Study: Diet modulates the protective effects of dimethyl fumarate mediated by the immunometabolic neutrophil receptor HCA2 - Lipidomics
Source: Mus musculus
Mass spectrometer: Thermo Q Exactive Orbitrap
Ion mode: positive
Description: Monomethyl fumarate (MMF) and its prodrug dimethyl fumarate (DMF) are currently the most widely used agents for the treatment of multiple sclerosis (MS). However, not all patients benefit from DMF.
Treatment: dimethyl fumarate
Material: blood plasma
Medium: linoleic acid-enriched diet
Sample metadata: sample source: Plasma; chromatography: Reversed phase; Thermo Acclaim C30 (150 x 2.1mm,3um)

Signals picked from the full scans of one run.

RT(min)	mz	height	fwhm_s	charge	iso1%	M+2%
19.12	507.441	2.0e5	12	1	40	-
19.16	968.770	4.2e5	16	1	69	25
19.16	973.727	4.1e5	15	1	65	25
19.16	798.732	3.9e5	9	1	59	-
19.19	811.622	5.5e5	29	-	-	-
19.19	824.747	2.9e5	13	1	62	-
19.19	803.637	2.4e5	9	1	59	-
19.25	892.741	1.7e6	14	1	65	-
19.25	897.695	1.6e6	13	1	61	-
19.25	778.693	9.4e5	18	1	58	-
19.25	783.649	9.2e5	15	1	54	16
19.25	874.727	6.8e5	23	-	-	-
19.25	804.708	4.4e5	18	1	53	16
19.25	687.570	4.0e5	16	1	49	-
19.25	900.743	2.0e5	22	1	64	22
19.25	913.670	2.0e5	12	1	66	-
19.25	895.738	1.8e5	27	-	-	-
19.27	735.570	8.9e5	22	1	61	17
19.27	809.664	4.3e5	15	1	50	15
19.27	730.615	2.8e5	18	-	-	-
19.30	923.711	1.1e6	15	1	66	25
19.30	939.686	1.8e5	13	1	58	25
19.33	1042.864	2.3e5	9	1	80	-
19.36	969.837	7.9e5	23	1	76	24
19.36	1016.848	5.4e5	9	1	71	-
19.36	996.856	4.6e5	16	-	-	-
19.36	685.554	2.8e5	18	1	50	-
19.38	821.663	1.1e7	9	1	55	-
19.38	847.678	8.4e6	9	1	60	-
19.38	837.638	1.0e6	7	1	54	-
19.38	1427.391	9.1e5	7	1	72	42
19.38	863.652	8.8e5	9	1	61	-
19.38	1424.390	6.9e5	9	1	137	-
19.38	1001.736	3.6e5	7	-	-	-
19.38	850.688	3.4e5	7	-	-	-
19.38	965.699	1.9e5	7	-	-	-
19.42	949.726	1.5e6	9	1	68	28
19.42	887.730	9.5e5	9	-	-	-
19.42	1291.407	5.2e5	7	-	-	-
19.42	1294.404	2.9e5	7	-	-	-
19.42	913.745	2.0e5	5	-	-	-
19.45	842.722	1.1e7	14	1	56	-
19.45	1570.315	2.4e6	8	1	114	-
19.45	882.775	8.9e5	11	-	-	-
19.49	787.619	7.5e6	11	1	52	19
19.49	839.632	3.2e6	9	1	57	-
19.49	1596.330	1.3e6	14	1	108	-
19.49	1043.594	1.0e6	12	-	-	-
19.49	883.778	9.9e5	8	-	-	-
19.49	994.783	8.4e5	14	-	-	-
19.49	829.602	7.1e5	10	-	-	-
19.49	995.853	7.0e5	26	-	-	-
19.52	761.604	6.3e6	15	1	65	19
19.52	944.768	3.8e6	19	1	82	-
19.52	781.701	3.1e6	12	-	-	-
19.52	749.664	2.9e6	10	1	41	-
19.52	1510.260	2.6e6	10	1	94	81
19.52	807.716	2.3e6	10	-	-	-
19.52	808.711	1.9e6	11	1	63	-
19.52	1484.243	1.9e6	12	1	124	94
19.52	1536.273	1.6e6	12	1	99	73
19.52	949.593	1.5e6	12	-	-	-
19.52	1563.283	1.2e6	12	-	-	-
19.52	1017.579	1.1e6	12	-	-	-
19.52	975.606	1.0e6	12	-	-	-
19.52	803.589	7.9e5	10	-	-	-
19.52	830.606	7.6e5	12	-	-	-
19.52	1073.895	7.6e5	17	1	48	-
19.52	881.604	6.7e5	12	-	-	-
19.52	964.792	5.7e5	11	-	-	-
19.52	890.776	5.0e5	16	-	-	-
19.52	862.748	4.0e5	25	-	-	-
19.56	439.376	8.3e6	13	1	22	-
19.56	1541.362	6.0e6	15	1	110	49
19.56	577.518	4.1e6	13	-	-	-
19.56	1430.255	2.4e6	12	-	-	-
19.56	369.350	2.2e6	15	1	37	-
19.56	782.695	2.1e6	12	-	-	-
19.56	918.754	1.8e6	28	1	68	-
19.56	1429.250	1.3e6	11	-	-	-
19.56	603.531	1.0e6	15	-	-	-
19.56	1456.269	1.0e6	10	-	-	-
19.56	1158.902	7.8e5	15	1	59	-
19.56	1085.565	7.8e5	12	-	-	-
19.61	547.470	8.6e6	13	1	45	-
19.61	711.567	3.2e6	13	1	57	15
19.61	1434.207	3.0e6	11	1	98	67
19.61	1567.376	2.5e6	11	1	92	82
19.61	706.611	2.2e6	13	1	64	-
19.61	1460.224	1.5e6	17	1	129	74
19.61	552.506	8.9e5	10	-	-	-
19.61	775.679	7.7e5	11	1	63	-
19.61	830.722	6.5e5	27	-	-	-
19.65	1572.332	1.1e7	10	1	93	55
19.65	1598.348	6.8e6	10	1	94	55
19.65	601.517	6.4e6	10	-	-	-
19.65	813.637	3.5e6	11	1	49	26
19.65	839.651	2.3e6	13	1	47	24
19.65	1593.395	1.2e6	8	-	-	-
19.65	801.696	1.1e6	17	-	-	-
19.65	1595.401	1.0e6	8	-	-	-
19.65	865.648	1.0e6	15	1	48	-
19.65	1622.347	7.6e5	19	1	138	-
19.65	1001.622	6.8e5	8	-	-	-
19.65	834.727	6.7e5	20	-	-	-
19.65	860.741	6.4e5	9	-	-	-
19.65	1069.609	4.1e5	8	-	-	-
19.65	1619.411	3.6e5	8	-	-	-
19.70	880.716	4.7e6	10	1	65	20
19.70	1624.364	2.8e6	11	1	109	59
19.70	1660.344	5.6e5	8	1	108	-
19.70	1674.379	5.4e5	11	1	112	-
19.70	1504.403	3.1e5	7	-	-	-
19.74	885.672	4.5e6	10	1	67	22
19.74	863.689	3.1e6	10	1	76	20
19.74	1650.378	8.6e5	15	1	89	-
19.74	1366.422	5.4e5	10	1	93	57
19.74	498.900	2.2e5	28	-	-	-
19.74	580.903	2.2e5	28	-	-	-
19.74	783.572	1.9e5	26	-	-	-
19.76	970.785	5.3e6	13	1	72	27
19.76	975.740	3.4e6	13	1	67	-
19.76	1123.912	3.6e5	23	1	85	-
19.76	991.714	3.5e5	10	1	91	-
19.76	857.743	3.5e5	20	-	-	-
19.76	256.299	2.8e5	83	-	-	-
19.76	861.693	2.8e5	15	-	-	-
19.76	661.610	2.6e5	8	-	-	-
19.76	835.677	2.4e5	15	-	-	-
19.76	687.625	1.9e5	8	-	-	-
19.76	634.875	1.9e5	26	-	-	-
19.79	1134.902	6.2e5	21	1	76	29
19.79	1700.395	3.6e5	20	1	98	-
19.79	444.929	2.4e5	28	-	-	-
19.79	716.878	2.4e5	28	-	-	-
19.79	811.604	1.8e5	26	-	-	-
19.79	1161.921	1.8e5	21	-	-	-
19.87	899.709	1.1e7	13	1	63	-
19.87	925.725	1.0e7	19	1	66	-
19.87	941.699	1.1e6	19	1	57	-
19.87	915.684	1.0e6	13	1	66	-
19.87	892.795	3.2e5	15	1	55	-
19.87	936.777	2.7e5	11	1	46	-
19.87	729.637	2.3e5	9	-	-	-
19.90	780.707	8.7e6	11	1	55	16
19.90	754.691	8.0e6	11	1	50	13
19.90	785.662	6.1e6	11	1	52	17
19.90	759.647	6.1e6	11	1	54	13
19.90	873.694	5.4e6	11	1	63	-
19.90	806.723	4.7e6	15	1	58	-
19.90	811.678	3.2e6	15	1	54	20
19.90	687.568	2.8e6	13	1	49	-
19.90	682.613	1.4e6	11	1	49	16
19.90	663.568	1.0e6	11	1	50	-
19.90	509.456	9.4e5	11	1	34	-
19.90	563.503	8.8e5	9	1	39	-
19.90	703.621	8.0e5	13	1	54	-
19.90	481.425	6.5e5	11	1	32	-
19.90	914.780	6.2e5	16	1	59	-
19.90	852.776	5.4e5	9	1	48	-
19.90	535.472	5.1e5	15	1	45	-
19.90	889.667	4.7e5	21	1	53	-
19.90	826.761	4.6e5	13	-	-	-
19.90	507.441	4.4e5	11	-	-	-
19.90	919.734	4.3e5	11	-	-	-
19.90	801.637	3.8e5	9	-	-	-
19.90	1567.305	3.6e5	7	1	46	-
19.90	1427.246	3.5e5	8	-	-	-
19.90	698.665	3.4e5	11	-	-	-
19.90	893.721	3.0e5	13	-	-	-
19.90	589.518	2.8e5	11	-	-	-
19.90	786.768	2.6e5	18	1	54	-
19.90	962.789	2.6e5	26	1	55	-
19.90	812.785	2.6e5	8	-	-	-
19.90	1662.381	2.4e5	9	1	134	-
19.90	1689.403	2.4e5	13	1	119	-
19.90	1541.291	2.3e5	15	1	137	98
19.90	1514.271	2.2e5	8	1	106	-
19.90	809.733	2.0e5	11	-	-	-
19.90	649.518	2.0e5	16	-	-	-
19.90	966.812	1.9e5	22	-	-	-
19.94	1070.893	1.9e6	13	1	59	23
19.94	689.584	1.8e6	17	1	47	12
19.94	865.667	1.3e6	23	1	63	-
19.94	537.487	9.6e5	13	1	44	-
19.94	1048.912	8.9e5	9	-	-	-
19.94	1576.429	7.6e5	9	1	56	34
19.94	1572.428	5.8e5	9	1	139	-
19.94	827.713	5.6e5	21	1	70	-
19.94	545.456	5.2e5	26	1	47	-
19.94	1516.285	4.9e5	13	1	110	52
19.94	1438.441	4.8e5	9	1	134	-
19.94	1612.367	4.7e5	13	1	98	45
19.94	1030.901	4.4e5	11	-	-	-
19.94	1586.353	4.2e5	11	1	96	47
19.94	886.760	3.8e5	23	1	43	104
19.94	1726.410	3.7e5	19	1	132	-
19.94	1638.380	3.6e5	11	1	93	-
19.94	1490.271	3.6e5	13	-	-	-
19.94	958.785	3.4e5	13	1	66	-
19.94	775.621	2.7e5	11	1	51	-
19.94	752.675	2.6e5	8	-	-	-
19.94	1592.317	2.5e5	13	1	74	-
19.94	1560.334	2.5e5	19	1	112	55
19.94	844.823	2.3e5	13	-	-	-
19.94	561.486	2.2e5	18	-	-	-
19.94	1492.280	2.1e5	8	-	-	-
19.94	512.916	2.1e5	26	-	-	-
19.94	737.584	2.0e5	19	-	-	-
19.94	963.741	2.0e5	13	-	-	-
19.98	832.738	2.5e6	24	1	63	-
19.98	996.800	2.5e6	11	1	68	-
19.98	967.715	1.6e6	14	1	61	30
19.98	1001.756	1.3e6	11	1	74	25
19.98	882.755	6.9e5	22	1	75	-
19.98	1676.395	5.9e5	28	1	105	-
19.98	1752.427	4.7e5	13	1	139	-
19.98	1778.441	4.7e5	16	1	162	-
19.98	887.710	4.2e5	17	1	69	-
19.98	1096.908	4.1e5	8	1	87	-
19.98	430.913	2.6e5	28	-	-	-
19.98	643.469	2.0e5	16	-	-	-
19.98	1019.730	1.9e5	8	-	-	-
20.00	837.694	1.7e6	14	1	58	17
20.00	1044.878	1.2e6	11	1	65	-
20.00	738.604	9.5e5	18	1	51	-
20.00	954.750	9.0e5	14	1	25	-
20.00	1022.895	5.3e5	9	-	-	-
20.00	988.808	3.7e5	8	1	67	-
20.00	723.624	3.3e5	8	1	74	-
20.00	587.443	2.7e5	13	-	-	-
20.00	1005.887	2.1e5	9	-	-	-
20.00	987.814	1.9e5	8	-	-	-
20.00	1665.397	1.8e5	13	-	-	-
20.05	915.761	1.1e6	11	1	51	-
20.05	936.822	9.8e5	11	1	54	-
20.05	913.725	9.5e5	11	-	-	-
20.05	941.774	6.8e5	9	1	77	-
20.05	743.558	5.9e5	18	1	46	-
20.05	1804.459	5.3e5	11	1	117	-
20.05	1099.913	3.8e5	16	1	81	-
20.08	891.683	2.0e6	9	1	62	-
20.08	917.697	1.6e6	21	1	73	-
20.08	910.809	1.2e6	14	-	-	-
20.08	863.709	8.7e5	11	1	49	-
20.08	940.795	5.7e5	14	-	-	-
20.08	912.772	5.3e5	9	-	-	-
20.08	1830.472	3.5e5	9	1	101	-
20.08	661.553	3.3e5	11	-	-	-
20.08	945.751	3.0e5	11	-	-	-
20.08	944.701	1.9e5	18	-	-	-
20.08	572.475	1.8e5	11	-	-	-
20.13	1754.442	1.5e6	10	1	98	-
20.13	939.738	9.9e5	10	-	-	-
20.13	1780.457	9.4e5	11	1	126	-
20.13	597.486	5.5e5	21	-	-	-
20.17	1678.404	5.2e6	16	1	106	-
20.17	841.666	4.8e6	13	1	45	22
20.17	934.782	4.3e6	13	1	55	-
20.17	1704.419	3.9e6	19	1	114	-
20.17	1652.387	3.7e6	13	1	101	-
20.17	1647.445	3.0e6	8	1	102	-
20.17	908.768	2.5e6	19	1	66	-
20.17	1075.914	2.2e6	23	1	83	-
20.17	879.743	1.9e6	8	-	-	-
20.17	1023.882	1.5e6	22	1	67	-
20.21	815.652	5.0e6	11	1	50	20
20.21	977.755	3.7e6	16	1	87	-
20.21	803.711	3.6e6	11	1	73	-
20.21	893.678	3.0e6	11	-	-	-
20.21	836.740	2.9e6	11	-	-	-
20.21	777.698	2.8e6	11	-	-	-
20.21	1049.897	2.5e6	27	1	92	37
20.21	1673.456	2.4e6	13	1	119	-
20.21	868.667	2.4e6	11	-	-	-
20.21	862.761	1.8e6	13	-	-	-
20.21	1618.354	1.6e6	11	1	80	-
20.21	1029.656	1.6e6	11	-	-	-
20.21	810.732	1.3e6	11	-	-	-
20.21	1101.926	9.8e5	34	-	-	-
20.21	884.651	9.0e5	11	-	-	-
20.21	1670.373	7.8e5	11	-	-	-
20.26	467.408	9.9e6	11	1	29	-
20.26	858.751	4.8e6	16	1	59	-
20.26	1699.474	2.3e6	13	1	101	-
20.26	789.636	1.9e6	14	-	-	-
20.26	919.699	1.7e6	16	-	-	-
20.26	623.501	1.1e6	24	-	-	-
20.26	1566.319	9.8e5	11	1	109	-
20.26	493.424	7.6e5	19	-	-	-
20.26	1644.364	7.0e5	13	-	-	-
20.30	1675.470	6.9e6	14	1	111	59
20.30	829.727	3.0e6	19	1	67	-
20.30	1730.437	3.0e6	19	1	147	-
20.30	867.681	2.6e6	11	1	62	-
20.30	1725.483	1.9e6	14	1	84	-
20.30	1751.501	1.4e6	19	1	151	-
20.30	888.778	1.3e6	13	-	-	-
20.30	890.779	1.0e6	19	-	-	-
20.35	884.768	8.3e6	16	1	64	-
20.35	1706.438	7.9e6	13	1	109	58
20.35	998.815	7.3e6	14	1	65	-
20.35	1756.453	2.7e6	16	1	135	-
20.35	856.745	2.4e6	30	-	-	-
20.35	960.799	1.8e6	16	1	55	-
20.35	714.604	7.3e5	16	-	-	-
20.35	810.599	5.6e5	16	-	-	-
20.39	910.784	7.2e6	19	1	69	-
20.39	915.739	2.1e6	14	1	75	-
20.39	889.724	1.8e6	14	1	54	-
20.39	956.836	1.5e6	8	1	71	-
20.39	935.862	1.3e6	8	1	50	-
20.39	1777.514	1.1e6	19	1	138	-
20.39	1063.913	7.8e5	19	-	-	-
20.39	370.354	4.8e5	14	-	-	-
20.39	664.456	3.7e5	14	-	-	-
20.44	1808.487	3.3e6	11	1	118	-
20.44	1782.473	2.9e6	13	1	128	-
20.44	969.730	2.6e6	11	1	63	-
20.44	943.714	2.1e6	13	1	63	64
20.44	649.518	1.8e6	11	-	-	-
20.44	1745.463	1.1e6	11	1	138	-
20.44	1719.446	6.6e5	11	-	-	-
20.44	1616.395	5.6e5	14	-	-	-
20.44	1037.896	4.9e5	11	-	-	-
20.48	839.709	1.1e7	11	1	54	17
20.48	813.693	7.2e6	11	1	56	18
20.48	1732.456	5.6e6	19	1	118	-
20.48	787.677	4.9e6	11	1	58	-
20.48	855.744	4.0e6	19	-	-	-
20.48	893.699	3.0e6	19	1	64	-
20.48	1669.431	2.3e6	11	1	56	-
20.48	535.471	2.2e6	11	1	31	-
20.48	1694.443	2.2e6	11	1	116	-
20.48	1720.458	2.1e6	11	1	115	68
20.48	1727.499	2.1e6	27	1	116	-
20.48	1834.502	2.0e6	11	1	109	-
20.48	537.487	1.7e6	14	1	32	-
20.48	872.681	1.6e6	14	-	-	-
20.48	914.790	1.5e6	14	-	-	-
20.48	1668.426	1.4e6	11	-	-	-
20.48	509.456	1.4e6	11	-	-	-
20.48	1803.534	1.2e6	11	1	104	-
20.48	1642.414	1.2e6	8	1	111	-
20.48	938.843	1.0e6	11	-	-	-
20.48	1771.477	9.8e5	11	1	108	-
20.48	1663.486	9.6e5	11	-	-	-
20.48	1829.547	8.8e5	14	-	-	-
20.48	1073.908	8.7e5	11	-	-	-
20.48	857.750	7.8e5	16	-	-	-
20.48	1081.685	6.3e5	11	-	-	-
20.48	590.521	6.1e5	11	-	-	-
20.48	884.841	4.2e5	11	-	-	-
20.53	865.725	8.9e6	14	1	55	-
20.53	1758.473	6.6e6	11	1	114	-
20.53	599.502	5.5e6	22	1	39	-
20.53	919.714	3.5e6	11	1	75	-
20.53	941.756	3.2e6	11	1	59	-
20.53	1753.517	2.9e6	11	1	119	-
20.53	891.740	2.9e6	11	-	-	-
20.53	731.651	2.2e6	11	-	-	-
20.53	561.486	1.5e6	14	-	-	-
20.53	565.518	1.0e6	11	-	-	-
20.53	1099.917	9.3e5	17	-	-	-
20.53	1064.916	5.2e5	17	-	-	-
20.58	1784.486	9.9e6	11	1	136	79
20.58	1810.503	9.4e6	8	1	129	86
20.58	1805.550	5.2e6	8	-	-	-
20.58	1779.533	4.9e6	8	1	124	-
20.58	1836.517	4.5e6	8	1	112	64
20.58	1000.830	4.0e6	14	1	86	-
20.58	940.804	2.5e6	11	1	60	26
20.58	971.729	1.9e6	14	1	73	-
20.58	1831.564	1.8e6	8	-	-	-
20.58	962.815	1.7e6	17	-	-	-
20.58	933.773	1.1e6	14	-	-	-
20.58	1107.702	7.8e5	11	-	-	-
20.62	1715.501	1.0e7	11	1	120	-
20.62	1734.468	9.0e6	14	1	88	-
20.62	625.518	8.4e6	17	1	44	-
20.62	1051.913	8.1e6	25	1	65	28
20.62	1741.518	6.4e6	11	1	146	-
20.62	883.764	1.6e6	11	-	-	-
20.62	630.618	1.2e6	9	-	-	-
20.67	1729.521	7.5e6	14	1	125	-
20.67	1703.503	4.5e6	11	1	95	-
20.67	712.602	4.1e6	11	-	-	-
20.67	869.699	3.9e6	11	1	46	-
20.67	921.717	3.6e6	14	-	-	-
20.67	830.734	3.3e6	11	-	-	-
20.67	1025.897	1.9e6	22	-	-	-
20.71	1755.534	1.1e7	14	1	103	-
20.71	1601.457	7.4e6	8	-	-	-
20.71	832.747	6.2e6	11	1	83	-
20.71	1723.477	1.5e6	11	-	-	-
20.76	1781.549	1.1e7	14	1	102	-
20.76	1807.564	8.8e6	11	1	109	-
20.76	495.440	8.3e6	11	-	-	-
20.76	875.877	8.0e6	11	-	-	-
20.76	1787.506	8.0e6	11	-	-	-
